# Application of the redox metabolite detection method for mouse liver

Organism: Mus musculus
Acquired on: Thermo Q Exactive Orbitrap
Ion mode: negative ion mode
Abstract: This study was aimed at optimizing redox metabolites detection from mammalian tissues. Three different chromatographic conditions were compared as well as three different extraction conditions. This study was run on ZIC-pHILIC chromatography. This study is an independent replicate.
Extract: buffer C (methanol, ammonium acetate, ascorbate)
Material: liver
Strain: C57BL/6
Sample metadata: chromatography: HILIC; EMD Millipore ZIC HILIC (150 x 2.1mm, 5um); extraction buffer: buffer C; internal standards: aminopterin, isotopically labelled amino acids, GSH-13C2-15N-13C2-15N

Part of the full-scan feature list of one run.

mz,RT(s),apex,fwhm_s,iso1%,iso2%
379.069,531,2.8e6,9,13,4
363.074,531,2.5e6,9,12,4
119.035,531,9.8e5,24,-,-
175.016,531,9.7e5,6,-,-
362.078,531,5.2e5,9,-,-
113.024,532,3.7e6,6,9,-
367.052,532,2.6e6,18,13,-
129.019,532,2.1e6,62,5,-
71.014,532,1.9e6,7,-,-
87.009,532,1.6e6,12,-,-
385.063,532,5.1e5,27,-,-
95.014,532,4.1e5,38,-,-
373.039,533,8.3e5,21,30,-
382.551,534,1.6e6,12,-,-
91.022,534,9.8e5,31,-,-
111.009,534,5.4e5,25,-,-
254.698,535,1.2e6,11,26,-
365.037,536,2.7e5,19,19,-
381.543,536,2.2e5,13,-,-
85.029,537,8.9e5,34,-,-
125.018,537,5.5e5,19,-,-
115.076,537,4.5e5,200,-,-
383.053,537,3.5e5,12,32,-
113.024,538,4.1e6,10,-,-
174.017,538,3.4e6,25,-,-
175.016,538,2.8e6,19,-,-
88.040,538,1.9e6,19,-,-
318.096,538,7.8e5,15,-,-
766.113,538,7.6e5,15,29,-
175.007,538,5.8e5,16,-,-
131.035,538,5.7e5,35,-,-
175.010,538,4.7e5,10,-,-
189.004,538,3.9e5,16,-,-
174.998,538,3.9e5,10,-,-
361.048,538,3.2e5,22,-,-
253.002,538,2.9e5,16,-,-
89.024,540,4.2e6,10,-,-
126.003,540,2.3e6,7,-,-
432.128,540,5.2e5,13,21,-
256.096,540,3.1e5,11,-,-
